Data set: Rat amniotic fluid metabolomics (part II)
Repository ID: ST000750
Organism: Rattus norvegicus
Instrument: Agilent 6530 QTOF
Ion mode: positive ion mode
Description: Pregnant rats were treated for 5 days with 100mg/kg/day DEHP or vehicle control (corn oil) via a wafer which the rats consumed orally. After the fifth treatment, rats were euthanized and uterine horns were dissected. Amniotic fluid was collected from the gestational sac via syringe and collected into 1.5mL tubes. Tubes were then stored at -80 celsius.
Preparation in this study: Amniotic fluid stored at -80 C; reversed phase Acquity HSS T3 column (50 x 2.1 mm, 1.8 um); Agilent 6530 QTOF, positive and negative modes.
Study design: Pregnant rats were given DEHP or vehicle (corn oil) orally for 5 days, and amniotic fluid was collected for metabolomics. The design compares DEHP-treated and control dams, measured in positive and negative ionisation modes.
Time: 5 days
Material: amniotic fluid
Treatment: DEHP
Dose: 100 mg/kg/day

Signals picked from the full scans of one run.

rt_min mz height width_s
8.52 409.127 2.8e3 8
8.52 485.124 2.1e3 7
8.52 720.250 2.0e3 5
8.52 704.274 2.0e3 4
8.52 741.243 7.0e3 5
8.52 773.232 5.8e3 7
8.52 347.150 5.1e3 5
8.52 747.209 4.3e3 5
8.52 467.152 3.4e3 7
8.52 237.128 3.4e3 6
8.52 746.206 2.3e3 6
8.52 723.254 2.3e3 5
8.52 675.275 2.2e3 4
8.52 933.287 2.0e3 6
8.52 255.126 1.9e3 4
8.53 162.053 3.0e3 8
8.53 775.230 2.8e3 7
8.53 478.091 2.1e3 7
8.53 417.116 2.0e3 7
8.53 209.128 1.9e3 4
8.54 160.571 2.4e3 8
8.54 539.896 2.0e3 5
8.54 213.106 1.9e3 5
8.54 184.561 1.8e3 5
8.55 190.089 6.5e3 8
8.55 169.576 4.5e3 8
8.55 558.168 2.3e3 8
8.55 219.100 2.1e3 6
8.55 415.126 1.9e3 8
8.55 731.739 1.9e3 6
8.56 211.096 6.2e3 5
8.57 181.084 2.2e3 11
8.60 148.076 4.5e3 5
8.61 143.106 5.6e3 5
8.69 211.099 2.1e3 4
8.71 421.206 2.3e3 4
8.71 143.033 2.3e3 19
8.73 238.107 2.7e3 7
8.73 149.003 2.8e3 62
8.74 260.092 1.9e3 5
8.75 437.237 5.2e3 4
8.77 85.043 3.0e3 20
8.78 170.990 2.1e3 38
8.78 184.994 3.3e3 15
8.81 151.037 2.2e3 46
8.85 594.294 3.0e3 15
8.85 136.040 2.1e3 14
8.86 143.107 1.9e3 4
8.88 594.043 4.4e3 14
8.88 593.794 3.5e3 12
8.90 186.991 1.8e3 6
8.93 226.082 5.9e3 5
8.93 183.572 5.3e3 6
8.93 241.159 5.1e3 5
8.93 245.128 2.9e3 4
8.93 368.139 2.5e3 5
8.93 267.117 2.4e3 5
8.93 366.193 2.0e3 5
8.93 388.654 1.8e3 4
8.93 205.568 8.5e3 5
8.93 433.118 6.8e3 5
8.93 183.574 5.9e3 6
8.93 204.087 5.2e3 5
8.93 345.172 2.3e3 5
8.93 214.574 2.2e3 5
8.98 192.066 5.4e3 6
9.03 184.995 3.7e3 27
9.06 222.960 2.1e3 62
9.12 136.042 1.8e3 22
9.17 85.043 2.9e3 5
9.18 143.033 2.0e3 35
9.18 271.116 2.3e3 5
9.26 184.992 3.2e3 11
9.26 383.068 1.8e3 5
9.27 321.097 3.9e3 5
9.27 169.031 1.8e3 6
9.28 189.547 2.9e3 5
9.29 134.040 1.8e3 97
9.34 227.125 2.2e3 7
9.35 186.997 1.8e3 4
9.36 397.161 8.9e3 9
9.36 136.041 2.2e3 12
9.40 151.036 2.3e3 40
9.41 168.985 2.0e3 41
9.47 481.263 3.8e3 4
9.48 170.990 1.8e3 13
9.49 116.985 2.6e3 69
9.53 136.040 1.8e3 6
9.54 144.984 1.8e3 10
9.55 399.158 2.2e3 6
9.64 143.033 2.4e3 42
9.67 168.984 1.8e3 5
9.68 143.995 3.8e3 4
9.69 144.986 2.1e3 45
9.73 145.956 1.8e3 31
9.76 184.993 3.8e3 23
9.78 817.584 2.0e3 4
9.78 980.907 1.9e3 6
9.83 178.123 1.8e3 186
9.85 186.994 2.2e3 62
